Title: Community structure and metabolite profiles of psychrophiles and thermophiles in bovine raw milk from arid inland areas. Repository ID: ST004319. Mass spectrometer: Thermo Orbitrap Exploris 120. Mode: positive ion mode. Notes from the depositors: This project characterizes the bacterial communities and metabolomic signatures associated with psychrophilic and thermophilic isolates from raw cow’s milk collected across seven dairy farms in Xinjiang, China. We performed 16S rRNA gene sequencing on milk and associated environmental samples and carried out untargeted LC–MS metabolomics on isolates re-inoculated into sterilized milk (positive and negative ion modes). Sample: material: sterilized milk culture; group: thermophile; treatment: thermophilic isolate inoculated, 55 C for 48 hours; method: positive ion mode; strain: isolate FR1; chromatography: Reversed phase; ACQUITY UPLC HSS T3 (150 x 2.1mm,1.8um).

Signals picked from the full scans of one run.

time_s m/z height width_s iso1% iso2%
225 603.3428 2.2e5 2 34 35
225 177.1023 2.1e5 2 18 -
225 584.3819 1.4e5 12 - -
226 550.3450 2.5e5 3 27 -
226 722.4549 2.3e5 3 35 11
226 361.7314 6.3e5 2 32 -
226 350.2078 5.3e5 3 43 -
226 124.0872 3.4e5 5 - -
226 372.7225 2.3e5 3 38 -
226 699.4081 1.4e5 3 47 -
226 429.2343 7.0e5 2 21 3
226 361.1481 4.3e5 2 16 -
226 339.1660 2.0e5 3 17 -
226 303.1998 1.5e5 9 33 -
226 243.1346 1.4e5 2 - -
227 451.2163 7.2e5 2 17 -
227 521.2583 4.5e5 3 26 7
227 474.2925 1.7e5 2 24 -
227 332.2005 1.4e5 3 54 -
227 499.2764 3.1e5 2 24 -
227 372.2224 2.8e5 3 - -
227 303.4505 1.1e5 9 - -
228 416.2505 3.2e5 3 38 8
228 232.1088 1.1e5 3 - -
228 394.7355 1.6e5 3 58 -
228 513.8103 1.4e5 5 54 -
228 118.0866 7.5e5 1 - -
228 383.7446 5.4e5 2 39 -
228 281.1602 2.4e5 5 - -
228 416.2294 2.1e5 4 - -
229 111.0205 5.2e5 1 - -
229 303.1424 3.3e5 5 12 -
229 342.8761 2.9e5 4 56 -
229 257.1040 1.0e5 2 - -
229 504.3386 3.4e5 2 26 -
229 102.0341 2.1e5 21 - -
229 443.2139 1.9e5 3 23 -
229 530.2825 1.3e5 3 32 -
229 710.4186 1.2e5 4 36 -
229 594.3715 3.4e5 3 33 -
229 465.1958 2.3e5 2 22 -
229 328.4547 1.4e5 4 - -
230 118.0866 7.6e5 2 - -
230 111.1171 1.8e5 3 - -
230 328.2034 1.4e5 5 33 -
230 243.1611 1.4e5 4 - -
230 386.2397 6.3e5 2 19 -
230 405.7578 3.6e5 2 48 -
230 430.2295 2.9e5 2 20 -
230 416.7490 1.3e5 2 - -
230 498.8053 4.9e5 3 58 -
230 402.2711 1.5e5 2 16 -
230 369.2132 1.2e5 4 - -
230 391.1955 1.1e5 2 - -
230 439.2713 1.1e5 3 45 -
231 565.2848 4.4e5 2 26 -
231 543.3029 2.9e5 3 32 -
231 328.2341 2.7e5 4 15 -
231 111.0205 5.2e5 2 - -
231 495.2429 5.0e5 2 25 -
232 118.0866 7.4e5 1 - -
232 473.2608 4.7e5 2 20 -
232 754.4452 1.8e5 4 39 -
232 436.2842 6.0e5 3 46 -
233 638.3978 4.0e5 2 31 18
233 427.7709 2.3e5 3 63 -
233 118.0866 7.2e5 5 - -
233 460.2764 3.0e5 2 - -
233 461.2829 1.6e5 3 36 -
233 405.1744 4.6e5 2 16 -
233 124.0872 4.0e5 7 - -
233 548.3651 2.4e5 2 28 -
233 237.1704 1.6e5 6 - -
233 574.3085 1.5e5 3 28 -
233 383.1925 1.3e5 2 - -
233 259.1524 2.7e5 7 14 -
233 212.1189 2.0e5 2 - -
233 170.1181 1.4e5 2 - -
233 283.1662 1.3e5 2 - -
233 320.9518 1.1e5 8 - -
234 798.4712 2.5e5 4 38 14
234 449.7841 2.3e5 3 41 -
234 509.2218 1.6e5 2 29 -
234 504.2667 7.7e5 2 23 -
234 117.0912 1.9e5 1 - -
234 487.2399 1.4e5 3 41 -
234 458.2974 4.7e5 3 50 -
234 391.2262 2.0e5 4 36 -
235 111.0205 5.8e5 2 - -
235 230.2121 5.4e5 2 14 -
235 609.3108 3.4e5 3 34 -
235 587.3288 3.2e5 3 27 -
235 340.2605 2.6e5 3 26 -
235 474.2561 2.3e5 3 31 -
235 254.1356 2.2e5 2 34 -
235 342.2133 2.0e5 3 - -
235 399.7394 1.3e5 3 - -
235 408.2526 1.0e5 4 44 -
235 682.4236 4.3e5 3 33 -
235 117.0913 3.6e5 2 - -
235 320.7010 1.5e5 7 36 -
235 491.3014 1.4e5 2 33 -
235 166.1441 1.3e5 2 - -
235 470.3714 7.5e5 3 29 -
235 539.2688 3.2e5 2 25 -
235 517.2866 3.1e5 2 30 -
236 421.7527 3.2e5 3 38 -
236 480.3104 2.8e5 3 60 -
236 430.7677 1.7e5 4 - -
236 471.7967 1.6e5 2 38 -
236 125.9866 1.4e5 76 - -
236 111.0205 6.8e5 4 - -
236 413.2394 3.9e5 3 34 -
236 345.9003 1.1e5 3 78 -
236 435.2219 1.1e5 3 - -
236 842.4975 2.8e5 3 43 -
236 432.7435 1.9e5 3 36 -
236 592.3922 1.3e5 2 45 -
236 266.1296 1.1e5 3 - -
237 238.1081 1.3e5 3 - -
237 504.3027 2.0e5 2 - -
237 618.3348 1.0e5 2 - -
237 372.2603 5.1e5 3 20 -
237 726.4497 3.8e5 2 37 10
237 653.3373 2.5e5 3 30 -
237 325.1867 1.9e5 5 - -
237 372.2424 1.8e5 3 40 -
237 502.3238 1.6e5 3 62 -
237 548.2932 5.2e5 3 30 5
237 347.1690 3.3e5 3 17 -
237 713.4235 3.1e5 2 39 10
237 631.3551 2.1e5 2 36 -
237 363.7288 1.5e5 3 44 -
238 886.5243 2.2e5 3 54 19
238 553.2483 1.5e5 2 37 -
238 118.0866 7.6e5 2 - -
238 449.2008 5.6e5 2 19 -
238 435.2525 4.6e5 3 43 -
238 443.7660 4.4e5 3 44 -
238 454.7570 3.6e5 3 49 -
238 257.1770 2.5e5 3 17 -
238 427.2186 1.7e5 2 21 -
238 267.1712 1.6e5 3 - -
238 524.3369 1.1e5 2 55 -
239 583.2955 2.2e5 2 26 -
239 561.3126 2.0e5 3 31 -
239 518.2825 2.0e5 2 27 -
239 613.3421 6.1e5 2 28 7
239 770.4764 2.4e5 2 33 -
239 296.1838 1.3e5 2 41 -
239 465.7790 6.3e5 3 42 -
239 457.2658 6.2e5 3 38 -
239 476.7700 5.8e5 4 47 -
239 394.2553 4.3e5 3 38 -
239 385.7423 2.7e5 3 15 -
239 930.5510 2.1e5 3 44 -
239 396.7330 1.6e5 3 36 -
239 377.7306 1.0e5 2 - -
240 479.2478 1.9e5 3 40 -
240 697.3634 1.1e5 3 - -
240 355.2209 2.5e5 3 41 -
240 346.7079 2.5e5 2 34 -
240 338.1944 2.5e5 2 35 -
240 357.6991 1.6e5 2 40 -
240 379.2501 1.2e5 2 - -
240 281.1966 2.8e5 5 - -
240 386.2403 2.6e5 4 20 -
241 592.3194 4.2e5 2 28 -
241 597.2747 1.1e5 2 - -
241 487.7923 6.3e5 3 43 -
241 111.0205 6.1e5 2 - -
241 124.0872 4.1e5 6 - -
241 635.3870 3.3e5 2 34 -
241 407.7552 3.1e5 2 41 -
241 418.7464 2.3e5 2 42 -
241 329.1879 2.2e5 2 29 -
241 303.1789 1.7e5 5 - -
241 501.2606 1.5e5 3 48 -
241 605.3378 1.4e5 3 - -
241 298.0908 1.4e5 3 - -
241 627.3218 1.4e5 3 34 -
241 974.5783 1.3e5 3 56 -
242 318.1970 5.7e5 3 36 -
242 416.2867 5.3e5 5 23 -
242 326.7103 4.1e5 3 29 -
242 657.3675 2.1e5 2 39 -
242 814.5027 1.5e5 2 36 -
242 493.2272 4.6e5 3 27 -
242 337.7015 3.0e5 3 - -
242 471.2450 2.1e5 3 27 -
242 335.2231 2.0e5 2 29 -
242 377.2343 6.7e5 2 47 -
242 310.6780 5.6e5 2 39 -
242 736.4342 4.6e5 2 40 11
242 368.7211 3.8e5 2 32 -
242 360.2076 2.8e5 2 39 -
242 259.1806 2.5e5 3 - -
242 379.7122 2.4e5 3 42 -
242 310.1741 1.9e5 2 - -
242 258.0980 1.4e5 2 - -
242 401.2629 1.4e5 3 41 -
242 324.4213 1.2e5 2 - -
242 583.4561 7.2e5 2 42 -
242 124.0872 4.7e5 3 - -
242 334.4800 3.8e5 16 46 -
242 302.6920 1.7e5 2 - -
242 562.3095 1.4e5 2 39 -
242 268.1864 1.3e5 4 - -
242 324.6220 1.0e5 5 - -
243 111.0205 6.9e5 2 - -
243 509.8053 5.9e5 3 60 -
243 402.1909 2.3e5 2 53 -
243 523.2750 2.0e5 3 44 -
243 345.0002 5.9e5 3 22 13
243 429.7683 3.2e5 2 - -
243 267.7854 3.1e5 15 - -
243 237.1704 2.9e5 4 14 -
243 440.7595 2.5e5 3 49 -
243 323.7241 2.4e5 10 - -
243 259.1524 1.8e5 5 - -
243 215.1781 1.4e5 1 - -
243 204.1237 1.3e5 5 - -
243 858.5298 1.0e5 2 - -
244 118.0866 7.2e5 6 - -
244 359.7146 4.0e5 2 43 -
244 351.2015 2.0e5 2 34 -
244 541.8366 1.7e5 3 - -
244 545.2874 1.5e5 3 64 -
244 423.2763 1.2e5 3 51 -
244 679.4124 1.2e5 3 - -
244 340.2102 7.1e5 2 33 -
244 531.8185 6.0e5 3 38 -
244 666.3924 5.0e5 2 33 -
244 636.3458 2.6e5 3 39 -
244 391.1953 1.7e5 3 - -
244 361.2208 1.3e5 2 - -
244 327.1925 1.2e5 2 - -
244 523.3052 7.3e5 3 55 -
244 390.7342 2.6e5 2 - -
244 430.2671 2.1e5 4 - -
244 401.7251 1.9e5 2 38 -
244 382.2210 1.9e5 2 36 -
244 376.7577 1.7e5 3 - -
244 399.2472 6.6e5 3 44 -
244 451.7817 2.4e5 2 - -
244 780.4604 1.5e5 3 45 -
245 181.1017 4.5e5 2 18 -
245 460.3134 3.9e5 6 23 -
245 445.6374 2.8e5 8 - -
245 462.7727 2.4e5 3 56 -
245 563.8494 1.8e5 3 - -
245 317.1586 1.5e5 4 - -
245 537.2534 5.8e5 2 23 -
245 515.2715 2.4e5 2 31 -
245 567.3007 2.0e5 3 49 -
245 606.3362 1.3e5 2 49 -
245 582.3427 1.2e5 3 54 -
245 545.3182 7.5e5 3 52 -
245 172.1337 4.9e5 4 - -
246 553.8317 5.5e5 3 47 -
246 362.2235 4.9e5 3 37 -
246 421.2421 4.2e5 3 25 -
246 381.7277 4.0e5 2 34 -
246 342.2498 2.6e5 4 17 -
246 325.2232 2.3e5 5 - -
246 373.2142 1.5e5 2 - -
246 366.7040 1.5e5 2 29 -
246 355.7133 1.3e5 2 42 -
246 485.2875 1.2e5 2 - -
246 399.2604 4.3e5 3 25 -
246 740.4656 3.4e5 3 43 13
246 364.2265 2.2e5 2 26 -
246 423.7387 1.3e5 2 44 -
246 421.2608 5.1e5 2 53 -
246 473.7947 2.4e5 3 - -
246 680.3723 2.1e5 2 39 -
246 412.7474 1.6e5 2 - -
246 347.2053 1.5e5 5 - -
246 567.3317 6.3e5 3 63 -
246 367.2202 4.6e5 2 43 -
246 267.9861 3.1e5 10 - -
246 195.0883 3.0e5 19 - -
246 696.5401 2.8e5 2 45 -
246 710.4184 2.2e5 3 37 -
246 484.7857 2.1e5 3 - -
246 465.2835 1.9e5 2 46 -
246 404.2762 1.0e5 2 - -
247 724.5714 5.7e5 2 43 10
247 575.8449 5.4e5 3 38 -
247 334.7308 2.9e5 16 - -
247 589.3137 1.5e5 3 - -
247 153.0775 1.2e5 11 - -
247 258.9800 2.2e5 12 - -
247 359.2339 1.3e5 3 - -
247 789.4659 1.1e5 3 73 -
247 395.2279 1.0e5 2 - -
247 403.7410 4.1e5 2 36 -
247 323.4732 2.9e5 15 52 -
247 495.8081 2.4e5 2 - -
247 506.7989 2.0e5 3 50 -
247 784.4919 1.8e5 2 35 -
247 487.2945 1.6e5 2 60 -
247 467.3024 1.1e5 2 - -
248 608.8491 7.3e5 3 67 -
248 392.7501 6.4e5 2 46 -
248 589.3447 5.3e5 3 64 -
248 581.2799 5.0e5 2 27 -
248 597.8580 4.3e5 3 52 -
248 384.2367 3.9e5 2 38 -
248 443.2719 3.6e5 2 41 -
248 559.2979 2.4e5 2 34 -
248 445.9719 2.1e5 9 - -
248 611.3262 1.7e5 1 41 -
248 195.9940 1.7e5 184 - -
248 445.7516 1.1e5 2 - -
248 434.7608 1.0e5 2 - -
248 386.2399 3.5e5 2 34 -
248 388.7176 1.4e5 1 - -
248 426.2894 1.3e5 2 45 -
248 377.7261 1.3e5 2 45 -
248 290.5917 1.2e5 4 - -
248 630.8622 4.6e5 3 32 -
248 667.9523 2.6e5 8 - -
248 619.8715 2.5e5 3 55 -
248 504.3404 1.9e5 4 30 -
248 363.2390 1.5e5 4 - -
248 517.8208 1.4e5 2 - -
248 629.8889 1.3e5 3 - -
248 528.8123 1.1e5 3 - -
248 430.2450 4.5e5 2 26 -
249 526.3344 5.0e5 2 63 -
249 611.3579 3.5e5 4 69 -
249 509.3097 1.1e5 2 73 -
249 414.7632 5.1e5 3 44 -
249 629.3878 4.1e5 3 8 -
249 425.7542 3.2e5 2 35 -
249 406.2499 3.0e5 2 39 -
249 631.3638 2.8e5 4 - -
249 633.8727 1.6e5 3 - -
249 448.3024 1.5e5 2 45 -
249 465.2678 1.4e5 3 - -
249 653.8784 1.2e5 3 - -
249 443.2886 1.0e5 2 - -
249 814.5800 6.3e5 2 48 14
249 386.2762 5.1e5 4 - -
249 792.5979 4.0e5 2 58 14
249 408.2530 2.6e5 2 41 -
249 641.8841 2.2e5 3 56 -
249 369.2496 1.7e5 4 - -
249 356.2291 1.3e5 4 - -
249 361.1851 1.2e5 4 - -
249 550.8252 1.1e5 2 - -
250 407.7937 1.8e5 2 43 -
250 393.2294 1.2e5 2 43 -
250 652.8755 4.2e5 3 55 -
250 633.3712 3.0e5 3 33 21
250 297.1819 1.6e5 5 - -
250 418.7849 1.2e5 2 68 -
250 650.8992 7.1e5 3 48 -
250 118.0866 6.9e5 11 - -
250 625.3063 4.1e5 2 31 -
250 548.3465 4.1e5 2 53 -
250 182.1909 4.1e5 4 - -
250 436.7764 4.0e5 2 50 -
250 674.8885 3.4e5 2 59 -
250 668.4539 2.2e5 9 42 -
250 603.3235 2.1e5 2 31 -
250 125.0964 1.9e5 2 - -
250 362.9880 1.5e5 10 - -
250 143.1071 1.4e5 2 - -
250 219.1751 1.4e5 2 - -
250 391.2313 1.3e5 3 - -
250 663.8976 1.3e5 3 - -
250 470.3154 1.1e5 2 48 -
250 290.7925 1.1e5 7 - -
250 235.1549 1.1e5 2 - -
250 237.1857 1.0e5 2 - -
250 428.2632 2.9e5 2 42 -
250 447.7674 2.7e5 2 39 -
250 570.3609 2.4e5 2 52 -
250 430.2662 2.4e5 2 34 -
250 655.3845 2.2e5 3 48 -
250 696.9013 1.6e5 3 58 -
250 548.3682 1.2e5 3 - -
251 694.4238 5.0e5 3 63 -
251 677.3974 1.1e5 3 60 -
251 716.4371 2.1e5 5 78 -
251 469.7805 1.9e5 2 37 -
252 467.3028 6.8e5 2 48 -
252 450.2764 1.7e5 2 42 -
252 669.3323 1.7e5 2 38 -
252 448.6109 2.0e5 3 87 -
252 458.7897 1.9e5 2 55 -
252 592.3710 1.1e5 2 64 -
252 647.3487 1.0e5 2 33 -
253 452.2796 1.4e5 2 42 -
253 254.1705 1.2e5 2 30 -
253 241.2045 1.0e5 2 32 -
253 489.3162 6.9e5 2 46 -
253 430.3026 3.7e5 4 14 -
